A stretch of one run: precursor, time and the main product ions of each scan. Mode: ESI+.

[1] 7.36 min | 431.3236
71.0888 [5]
73.0313 [5]
87.0473 [5]
89.0625 [50]
90.0656 [5]
102.0705 [10]
109.1046 [4]
124.0848 [9]
133.0906 [39]
134.0936 [5]
147.0407 [4]
163.0328 [5]
177.1187 [12]
207.0608 [10]
233.0781 [8]
251.0861 [13]
274.1871 [8]
277.1045 [15]
309.2879 [19]
310.2931 [5]
365.1577 [4]
406.2755 [10]
406.7737 [7]
428.2841 [91]
428.7874 [100]
429.2910 [23]
429.3315 [48]
429.7916 [6]

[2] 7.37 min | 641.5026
71.0877 [8]
85.1039 [14]
87.0473 [6]
89.0625 [64]
99.1210 [4]
111.1212 [3]
113.1366 [7]
117.0946 [8]
127.1523 [9]
131.0733 [3]
133.0901 [100]
134.0941 [7]
141.1689 [4]
175.1029 [3]
177.1178 [43]
178.1223 [3]
183.2163 [10]
221.1448 [8]
271.2730 [3]
315.2990 [3]
340.2297 [4]
362.2422 [3]
459.2930 [5]
469.2753 [6]
472.3077 [4]
607.3686 [10]
608.3769 [3]
641.5028 [4]

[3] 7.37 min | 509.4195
71.0872 [12]
83.0879 [4]
85.1039 [33]
87.0468 [8]
89.0626 [92]
90.0654 [5]
97.1032 [5]
99.1194 [6]
111.1209 [6]
113.1365 [5]
117.0944 [6]
127.1510 [5]
133.0902 [100]
134.0933 [9]
177.1182 [39]
178.1206 [5]
183.2168 [6]
195.1283 [4]
221.1466 [7]
239.1573 [5]
283.1843 [8]
289.1693 [5]
296.2035 [5]
327.2122 [9]
333.1972 [6]
465.3940 [5]
475.2904 [4]
507.3495 [5]

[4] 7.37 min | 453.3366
71.0888 [3]
73.0308 [6]
80.0564 [4]
85.1032 [5]
87.0466 [6]
89.0624 [31]
102.0699 [9]
111.0764 [2]
124.0847 [7]
133.0904 [29]
138.0351 [2]
146.0982 [3]
147.0421 [2]
177.1182 [13]
196.0927 [3]
207.0588 [6]
221.1463 [4]
233.0750 [6]
249.0503 [2]
251.0872 [11]
277.1031 [10]
296.2031 [4]
428.2882 [8]
428.7888 [4]
450.2990 [100]
450.8011 [78]
451.3018 [26]
451.8053 [6]

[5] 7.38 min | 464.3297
71.0879 [13]
85.1036 [29]
86.1080 [4]
87.0448 [5]
89.0627 [83]
90.0651 [5]
99.1203 [5]
111.1187 [5]
113.1364 [5]
124.0858 [4]
133.0900 [100]
151.1025 [4]
177.1173 [38]
195.1301 [5]
239.1578 [7]
252.1744 [4]
274.1900 [5]
283.1833 [14]
289.1718 [6]
296.2000 [4]
333.1981 [13]
375.2072 [5]
377.2275 [6]
415.1931 [7]
419.2421 [6]
433.2080 [10]
434.2103 [4]
451.2167 [4]

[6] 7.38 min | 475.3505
85.1045 [4]
87.0477 [7]
89.0622 [33]
102.0706 [5]
124.0872 [6]
133.0904 [29]
135.1195 [5]
147.0432 [9]
160.0506 [7]
177.1174 [13]
205.0232 [5]
251.0897 [9]
277.1055 [9]
318.2176 [4]
409.1308 [5]
411.1399 [14]
413.1558 [6]
429.1576 [6]
431.1670 [17]
431.2603 [6]
449.1801 [37]
450.1820 [6]
450.2996 [8]
472.3134 [100]
472.8154 [73]
473.3193 [39]
473.3591 [86]
473.8203 [6]

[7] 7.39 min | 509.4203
71.0880 [15]
83.0890 [3]
85.1037 [27]
87.0465 [5]
89.0625 [77]
90.0667 [6]
97.1052 [3]
99.1191 [5]
107.0751 [4]
111.1213 [3]
113.1370 [4]
117.0943 [5]
127.1524 [5]
133.0900 [100]
134.0937 [5]
177.1178 [32]
178.1219 [4]
183.2179 [6]
195.1286 [5]
221.1460 [5]
239.1556 [4]
274.1879 [5]
283.1840 [8]
318.2133 [3]
327.2127 [10]
340.2307 [3]
465.3897 [4]
475.2849 [6]

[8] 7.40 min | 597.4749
71.0886 [9]
85.1036 [16]
87.0463 [5]
89.0624 [69]
90.0657 [3]
97.1039 [3]
99.1200 [6]
111.1199 [4]
113.1363 [6]
117.0948 [6]
127.1529 [6]
133.0901 [100]
134.0936 [8]
141.1686 [3]
177.1180 [45]
178.1205 [4]
183.2164 [12]
221.1467 [7]
227.2449 [3]
239.1566 [3]
315.3014 [3]
340.2296 [5]
362.2431 [4]
371.2381 [3]
384.2567 [3]
415.2669 [6]
428.2844 [5]
563.3398 [8]

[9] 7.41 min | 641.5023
71.0878 [9]
85.1039 [14]
87.0471 [5]
89.0627 [64]
90.0661 [4]
99.1201 [5]
111.1208 [4]
113.1357 [7]
117.0946 [7]
127.1519 [8]
131.0744 [5]
133.0901 [100]
134.0932 [8]
141.1677 [4]
175.1022 [4]
177.1179 [49]
178.1212 [5]
183.2170 [13]
221.1453 [10]
227.2448 [3]
315.2990 [4]
340.2296 [4]
362.2460 [6]
384.2596 [4]
406.2722 [5]
459.2931 [5]
607.3678 [17]
608.3728 [5]

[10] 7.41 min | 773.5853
71.0881 [6]
85.1042 [9]
87.0465 [7]
89.0625 [50]
99.1195 [5]
113.1365 [7]
117.0945 [9]
127.1520 [7]
131.0744 [6]
133.0900 [100]
134.0940 [8]
135.1036 [3]
141.1679 [5]
161.1218 [4]
175.1013 [5]
177.1178 [48]
178.1208 [5]
183.2161 [15]
221.1450 [13]
227.2444 [6]
265.1729 [6]
271.2711 [7]
315.2992 [7]
431.2580 [6]
591.3774 [3]
739.4521 [34]
740.4540 [11]
773.5850 [5]

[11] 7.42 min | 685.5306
71.0882 [6]
85.1038 [16]
87.0463 [5]
89.0626 [66]
90.0655 [3]
99.1198 [5]
111.1201 [3]
113.1360 [7]
117.0945 [7]
127.1517 [7]
131.0747 [4]
133.0901 [100]
134.0933 [8]
141.1695 [3]
175.1010 [3]
177.1176 [40]
178.1209 [4]
183.2168 [15]
221.1452 [8]
227.2436 [5]
265.1718 [4]
271.2719 [5]
315.3004 [5]
362.2432 [4]
384.2568 [5]
503.3217 [4]
651.3962 [16]
652.4014 [4]

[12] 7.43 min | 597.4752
71.0883 [8]
85.1041 [17]
87.0463 [4]
89.0628 [67]
90.0662 [3]
99.1203 [5]
113.1363 [6]
117.0942 [7]
127.1526 [7]
133.0902 [100]
134.0933 [7]
141.1690 [3]
177.1178 [40]
178.1214 [5]
183.2166 [13]
221.1462 [6]
227.2434 [3]
271.2726 [3]
283.1833 [3]
315.2997 [4]
318.2173 [4]
340.2321 [6]
362.2442 [7]
371.2409 [3]
384.2590 [4]
415.2665 [5]
563.3399 [11]
564.3405 [3]

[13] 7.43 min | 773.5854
71.0879 [5]
85.1042 [10]
87.0474 [6]
89.0626 [57]
99.1193 [5]
113.1365 [8]
117.0944 [10]
127.1524 [8]
131.0735 [7]
133.0902 [100]
134.0938 [6]
141.1686 [5]
161.1226 [3]
175.1026 [6]
177.1183 [54]
178.1212 [4]
183.2163 [20]
221.1456 [12]
227.2439 [8]
265.1742 [5]
271.2718 [6]
315.3011 [7]
431.2585 [8]
737.4533 [4]
739.4512 [64]
740.4549 [21]
741.4525 [5]
773.5862 [4]

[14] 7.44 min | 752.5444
751.5409 [100]
752.5441 [38]

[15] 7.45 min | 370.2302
85.1040 [10]
116.9668 [11]
132.9614 [8]
134.9781 [8]
138.0370 [23]
147.0434 [67]
160.0507 [21]
160.9956 [8]
179.0060 [48]
182.0643 [24]
204.0795 [11]
205.0226 [66]
207.0237 [10]
222.0269 [19]
223.0315 [22]
231.0405 [7]
248.0417 [22]
249.0496 [100]
250.0499 [8]
251.0506 [10]
275.0684 [19]
277.0811 [8]
292.0675 [14]
293.0781 [61]
319.0931 [11]
337.1051 [53]
338.1073 [10]
363.1228 [7]

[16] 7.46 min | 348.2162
116.9674 [12]
134.9797 [14]
138.0376 [13]
147.0424 [39]
160.0501 [9]
160.9919 [9]
176.9916 [9]
179.0056 [55]
182.0641 [8]
203.0036 [7]
205.0225 [84]
206.0221 [8]
207.0225 [10]
221.0181 [5]
222.0233 [14]
223.0331 [20]
231.0373 [6]
248.0437 [9]
249.0504 [100]
250.0534 [6]
275.0664 [14]
292.0715 [9]
293.0782 [63]
294.0803 [9]
319.0919 [7]
335.1105 [5]
337.1056 [60]
338.1053 [11]

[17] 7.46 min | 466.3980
71.0889 [15]
85.1038 [25]
89.0627 [94]
90.0663 [5]
97.1042 [5]
99.1201 [4]
111.1199 [6]
113.1357 [5]
117.0943 [4]
133.0898 [100]
134.0938 [10]
151.1011 [5]
152.9974 [4]
161.0681 [4]
177.1182 [34]
180.9960 [16]
183.2179 [5]
195.1281 [6]
239.1568 [4]
249.0482 [4]
252.1751 [7]
283.1848 [15]
289.1758 [4]
296.2040 [5]
318.2200 [7]
318.7210 [4]
333.2017 [6]
431.2605 [4]

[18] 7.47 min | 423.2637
134.9885 [11]
152.9999 [45]
162.9845 [34]
180.9956 [100]
181.9990 [4]
199.0067 [16]
237.0601 [5]

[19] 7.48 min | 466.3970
71.0877 [13]
85.1034 [23]
89.0628 [100]
90.0660 [5]
99.1207 [5]
117.0951 [4]
127.1525 [4]
133.0905 [93]
134.0933 [6]
152.9993 [13]
161.0693 [9]
162.9846 [13]
177.1183 [33]
180.9962 [65]
183.2166 [5]
195.1288 [8]
199.0075 [14]
237.0590 [8]
239.1559 [8]
249.0511 [3]
252.1756 [31]
253.1732 [3]
255.0726 [3]
283.1834 [15]
289.1721 [4]
311.1357 [5]
333.1979 [5]
377.2251 [4]

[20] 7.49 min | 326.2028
116.9674 [11]
134.9780 [11]
138.0379 [9]
147.0431 [18]
160.0471 [6]
160.9945 [13]
176.9907 [10]
179.0058 [63]
180.0092 [6]
182.0592 [6]
203.0070 [8]
205.0225 [59]
207.0248 [12]
209.0184 [7]
221.0401 [6]
222.0249 [8]
223.0346 [16]
231.0389 [6]
247.0333 [7]
248.0418 [9]
249.0496 [100]
250.0533 [10]
251.0493 [8]
275.0657 [13]
293.0766 [55]
294.0799 [8]
295.0779 [7]
319.0977 [6]

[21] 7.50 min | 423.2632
89.0625 [2]
134.9884 [12]
152.9995 [48]
162.9843 [36]
180.9954 [100]
181.9986 [4]
199.0064 [16]
237.0596 [5]

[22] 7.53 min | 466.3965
71.0884 [12]
83.0874 [2]
85.1038 [24]
87.0464 [3]
89.0625 [100]
90.0659 [5]
97.1039 [4]
99.1202 [5]
107.0730 [3]
111.1200 [3]
113.1354 [3]
127.1527 [4]
133.0899 [76]
134.0936 [6]
152.9982 [4]
161.0693 [5]
162.9850 [6]
177.1172 [24]
180.9951 [20]
183.2165 [5]
195.1291 [4]
239.1564 [6]
252.1745 [14]
253.1770 [3]
283.1826 [10]
337.1020 [2]
387.2281 [3]
431.2589 [7]

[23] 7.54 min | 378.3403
71.0876 [16]
72.0921 [3]
81.0726 [2]
85.1040 [30]
89.0619 [100]
90.0668 [4]
97.1023 [2]
99.1210 [3]
105.0349 [3]
107.0742 [12]
121.1068 [2]
133.0907 [69]
134.0945 [7]
145.1055 [4]
147.1214 [4]
151.1004 [13]
157.1034 [2]
159.1201 [3]
161.1333 [3]
177.1183 [14]
179.0085 [5]
185.1373 [2]
195.1279 [40]
335.1759 [6]

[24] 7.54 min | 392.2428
71.0864 [8]
85.1032 [13]
89.0633 [38]
103.0421 [9]
133.0895 [24]
134.9776 [9]
138.0361 [20]
147.0429 [100]
148.0437 [8]
160.0522 [53]
160.9939 [9]
179.0051 [34]
182.0653 [33]
195.1288 [29]
204.0797 [20]
205.0227 [53]
207.0210 [10]
222.0252 [8]
223.0327 [10]
231.0347 [9]
247.0499 [8]
248.0468 [10]
249.0483 [78]
275.0636 [9]
293.0775 [49]
294.0782 [10]
337.1041 [32]
381.1312 [41]

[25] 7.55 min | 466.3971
69.0735 [3]
71.0883 [16]
85.1039 [20]
87.0460 [3]
89.0624 [100]
90.0669 [5]
99.1190 [3]
113.1384 [3]
133.0898 [74]
134.0935 [8]
151.1013 [3]
177.1174 [18]
178.1215 [3]
179.0042 [4]
180.9971 [4]
183.2159 [5]
195.1311 [4]
205.0229 [4]
239.1570 [6]
249.0506 [6]
252.1748 [3]
283.1834 [11]
337.1040 [3]
361.2136 [3]
381.1307 [4]
387.2292 [8]
431.2567 [19]
432.2592 [4]

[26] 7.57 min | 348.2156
116.9670 [14]
134.9775 [18]
138.0370 [18]
147.0427 [49]
160.0523 [16]
160.9950 [14]
176.9902 [14]
179.0038 [69]
182.0648 [13]
203.0067 [9]
205.0219 [93]
206.0254 [10]
207.0234 [14]
222.0237 [11]
223.0350 [27]
231.0381 [13]
247.0496 [9]
248.0417 [19]
249.0493 [100]
250.0518 [11]
251.0498 [10]
275.0665 [14]
291.0789 [9]
292.0732 [10]
293.0782 [78]
294.0794 [10]
337.1042 [64]
338.1100 [12]

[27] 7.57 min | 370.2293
116.9668 [15]
134.9782 [13]
138.0370 [39]
147.0428 [100]
160.0514 [40]
160.9953 [16]
179.0045 [73]
182.0645 [33]
204.0797 [12]
205.0208 [68]
207.0236 [20]
209.0160 [8]
222.0243 [14]
223.0340 [25]
226.0902 [7]
231.0382 [9]
248.0436 [8]
249.0487 [91]
251.0502 [10]
251.0855 [7]
275.0645 [10]
293.0767 [56]
294.0805 [10]
295.0787 [7]
319.0963 [8]
337.1070 [48]
337.2163 [11]
363.1186 [8]

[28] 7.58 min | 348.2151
116.9666 [16]
134.9772 [13]
138.0361 [30]
147.0433 [54]
150.9735 [11]
160.0500 [25]
160.9940 [11]
179.0061 [90]
182.0625 [11]
203.0050 [10]
204.0770 [14]
205.0212 [94]
206.0242 [11]
207.0207 [8]
222.0254 [19]
223.0296 [14]
247.0517 [10]
248.0437 [14]
249.0484 [100]
250.0515 [11]
251.0503 [11]
275.0655 [17]
293.0775 [75]
294.0764 [9]
319.0918 [16]
337.1036 [79]
338.1050 [10]
339.1042 [9]

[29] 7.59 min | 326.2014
116.9673 [14]
134.9763 [13]
138.0366 [9]
147.0420 [23]
160.0512 [11]
160.9966 [8]
176.9894 [12]
179.0054 [62]
180.0069 [4]
182.0641 [7]
203.0263 [4]
205.0219 [81]
206.0231 [7]
207.0227 [8]
222.0247 [13]
223.0308 [23]
231.0398 [10]
248.0415 [7]
249.0487 [100]
250.0546 [9]
251.0542 [5]
275.0674 [11]
291.0779 [6]
292.0744 [4]
293.0759 [60]
294.0782 [7]
295.0781 [11]
319.0913 [6]

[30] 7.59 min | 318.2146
105.0363 [13]
106.0400 [6]
119.0036 [3]
137.0173 [3]
139.0583 [5]
145.0230 [9]
148.0625 [4]
149.0646 [30]
150.0679 [23]
161.0700 [28]
163.0328 [24]
181.0440 [10]
183.0840 [12]
189.0490 [9]
205.0976 [16]
207.0607 [39]
225.0718 [8]
226.1064 [3]
227.1114 [15]
233.0765 [23]
251.0873 [49]
252.0921 [5]
274.1900 [4]
275.1962 [5]
277.1042 [30]
296.2015 [12]
296.7019 [5]
318.2155 [100]

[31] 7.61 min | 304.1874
105.0361 [11]
116.9664 [16]
132.9605 [6]
134.9774 [18]
147.0420 [7]
150.9881 [9]
160.9951 [9]
176.9889 [13]
179.0052 [81]
203.0058 [6]
204.0221 [5]
205.0209 [74]
206.0240 [9]
207.0200 [7]
207.0602 [5]
212.9933 [6]
222.0257 [10]
223.0321 [18]
231.0386 [9]
247.0370 [6]
248.0416 [15]
249.0493 [100]
250.0508 [13]
251.0488 [7]
275.0645 [7]
292.0707 [7]
293.0742 [60]
294.0792 [10]

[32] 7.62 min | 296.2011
100.9946 [6]
119.0047 [9]
137.0168 [5]
139.0557 [7]
145.0212 [12]
148.0612 [4]
161.0703 [40]
163.0320 [23]
181.0430 [22]
182.0725 [3]
183.0836 [35]
189.0498 [15]
204.0891 [3]
205.0984 [36]
207.0602 [60]
208.0631 [4]
225.0696 [15]
233.0761 [37]
234.0798 [4]
251.0876 [67]
252.0914 [4]
255.0789 [3]
259.0894 [4]
274.1870 [10]
275.1974 [6]
277.1031 [49]
293.2108 [4]
296.2013 [100]

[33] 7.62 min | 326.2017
116.9663 [15]
134.9763 [25]
138.0378 [12]
139.0375 [7]
147.0416 [21]
160.0498 [15]
160.9941 [23]
161.0724 [8]
176.9882 [14]
179.0053 [55]
180.0096 [7]
203.0061 [11]
205.0208 [99]
206.0242 [15]
207.0256 [16]
209.0220 [8]
222.0213 [11]
223.0337 [13]
231.0373 [17]
247.0332 [11]
248.0426 [11]
249.0484 [100]
250.0529 [9]
275.0642 [11]
293.0750 [64]
294.0777 [14]
295.0768 [9]
319.0923 [10]

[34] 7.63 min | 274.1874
100.9945 [12]
119.0039 [9]
126.0489 [11]
135.0524 [6]
137.0170 [12]
139.0561 [38]
145.0219 [26]
148.0629 [11]
160.0605 [9]
161.0692 [69]
163.0327 [61]
181.0425 [46]
183.0827 [67]
189.0477 [34]
193.0468 [4]
205.0437 [7]
207.0598 [100]
208.0655 [4]
225.0706 [18]
226.0745 [6]
233.0774 [63]
235.0822 [4]
251.0872 [80]
252.0878 [5]
252.1749 [8]
274.1881 [84]

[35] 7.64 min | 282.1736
90.9478 [6]
108.9614 [5]
116.9670 [13]
132.9615 [12]
134.9784 [25]
150.9729 [9]
160.9948 [22]
162.9964 [5]
174.0020 [8]
176.9898 [12]
177.9943 [5]
179.0049 [78]
192.0135 [6]
203.0085 [6]
204.0136 [7]
205.0203 [79]
206.0271 [5]
207.0231 [8]
207.0575 [5]
222.0257 [10]
223.0334 [28]
224.0367 [5]
231.0374 [6]
247.0514 [9]
248.0455 [6]
249.0495 [100]
250.0499 [12]
275.0611 [7]

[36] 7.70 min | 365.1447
105.0359 [11]
163.0304 [6]
163.0821 [6]
207.0573 [7]
215.0298 [6]
233.0818 [10]
240.0072 [6]
243.1037 [7]
251.0861 [8]
277.1063 [6]
283.0338 [7]
299.1367 [8]
301.1596 [10]
319.1703 [17]
337.1725 [12]
362.2411 [10]
362.7404 [18]
365.1450 [100]

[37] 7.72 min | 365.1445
105.0348 [16]
134.9767 [5]
149.1010 [6]
163.0812 [7]
179.0105 [7]
207.0633 [9]
215.0324 [7]
233.0754 [6]
243.1041 [9]
251.0880 [15]
277.1039 [5]
279.1018 [6]
281.1107 [5]
299.1394 [13]
301.1581 [9]
319.1665 [17]
337.1683 [7]
362.7474 [13]
365.1453 [100]

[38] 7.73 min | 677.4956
133.0906 [1]
184.0771 [1]
337.1129 [12]
338.1165 [2]
365.1447 [21]
366.1483 [5]
367.1494 [1]
635.4149 [1]
675.4747 [2]
677.4969 [100]

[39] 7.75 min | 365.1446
105.0383 [8]
158.9982 [5]
197.0161 [5]
199.0083 [5]
233.0727 [5]
237.2006 [5]
319.1701 [8]
362.7442 [6]
365.1450 [100]

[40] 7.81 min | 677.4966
133.0886 [1]
337.1121 [7]
338.1148 [1]
365.1450 [14]
366.1477 [4]
675.4761 [1]
677.4963 [100]

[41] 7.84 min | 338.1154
98.9766 [18]
105.0366 [54]
150.9869 [39]
209.0317 [37]
212.9916 [21]
253.0253 [20]
338.1160 [100]

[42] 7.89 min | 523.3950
71.0875 [5]
85.1035 [7]
89.0631 [8]
95.0878 [7]
109.1039 [8]
133.0905 [9]
146.9767 [5]
164.9885 [27]
177.1169 [8]
191.0045 [8]
203.0059 [6]
221.0163 [17]
239.0268 [34]
239.2426 [12]
241.0273 [10]
313.2802 [18]
329.1847 [19]
347.1968 [31]
348.1985 [7]
365.2065 [10]
385.2134 [14]
401.2305 [5]
403.2234 [100]
404.2250 [28]
405.2266 [8]
459.2480 [11]
477.2659 [11]
521.3550 [5]

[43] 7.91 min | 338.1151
105.0354 [34]
150.9889 [20]
209.0318 [12]
251.0834 [12]
253.0193 [37]
338.1157 [100]

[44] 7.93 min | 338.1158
105.0357 [64]
150.9890 [51]
168.9985 [24]
197.0191 [23]
209.0310 [48]
212.9891 [27]
338.1119 [100]

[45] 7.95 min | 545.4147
89.0637 [1]
109.1072 [1]
117.0912 [1]
121.0659 [1]
175.1385 [1]
233.0830 [1]
289.2615 [1]
313.2030 [1]
313.2778 [1]
331.2213 [1]
337.1133 [5]
338.1166 [1]
371.2381 [1]
389.2634 [1]
390.2594 [1]
447.3009 [2]
505.3394 [1]
542.3654 [1]
542.8502 [1]
543.3869 [1]
545.4139 [100]

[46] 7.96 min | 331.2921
71.0882 [5]
81.0718 [5]
83.0876 [3]
85.1036 [10]
95.0511 [3]
95.0881 [14]
105.0358 [28]
106.0378 [3]
109.1029 [10]
137.1373 [3]
149.0637 [100]
150.0680 [6]
150.9882 [6]
212.9886 [4]
239.2437 [7]
249.0456 [3]
253.0223 [3]
257.2532 [3]
313.2809 [3]

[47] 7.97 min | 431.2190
85.1051 [6]
105.0359 [22]
107.0886 [11]
146.9764 [25]
148.9935 [36]
159.1213 [10]
162.9897 [11]
163.0814 [13]
164.9880 [72]
166.9918 [6]
190.9877 [11]
192.9842 [100]
193.9899 [6]
311.1752 [6]
311.3021 [84]
312.3027 [18]
313.2815 [37]
327.1661 [15]
329.1822 [20]
331.2236 [6]
347.1965 [43]
348.2035 [8]
365.2056 [13]
411.3686 [11]
428.3186 [13]
428.3508 [14]
429.3156 [8]
429.3747 [7]

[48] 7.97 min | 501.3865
89.0605 [1]
105.0355 [1]
119.0875 [1]
121.0671 [1]
146.9770 [1]
149.0607 [1]
161.1357 [1]
164.9877 [1]
166.9850 [1]
261.1125 [1]
313.2799 [1]
329.1847 [1]
331.2239 [1]
334.1018 [2]
347.1999 [1]
411.3690 [1]
412.3760 [1]
498.3872 [2]
499.2803 [1]
499.3862 [18]
501.3876 [100]

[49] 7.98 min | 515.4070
85.1026 [9]
105.0353 [46]
112.0325 [12]
149.0170 [14]
149.0618 [14]
167.0272 [13]
195.0160 [9]
223.0544 [36]
231.1481 [57]
239.0047 [27]
240.1524 [13]
265.0229 [17]
267.0230 [10]
283.0339 [71]
284.0344 [12]
313.2153 [19]
313.2787 [23]
331.2232 [58]
332.2287 [12]
350.2654 [100]
350.7672 [57]
387.0592 [10]
387.2490 [28]
397.2853 [17]
399.3065 [11]
405.2643 [9]
415.2887 [16]
513.3672 [76]

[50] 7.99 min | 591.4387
411.3710 [100]
412.3739 [33]
413.3779 [5]
429.3833 [4]
589.4410 [57]
591.4465 [4]

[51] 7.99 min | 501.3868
105.0341 [1]
149.0612 [1]
166.9823 [1]
334.1081 [1]
411.3744 [1]
498.3762 [1]
499.3845 [15]
501.3870 [100]

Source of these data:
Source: Homo sapiens
Acquired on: maXis
Preparation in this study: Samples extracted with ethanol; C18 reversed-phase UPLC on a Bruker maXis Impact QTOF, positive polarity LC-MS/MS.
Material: feces
Clinical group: healthy late preterm infant
Method: C18 RP-UPLC maXis Impact positive mode
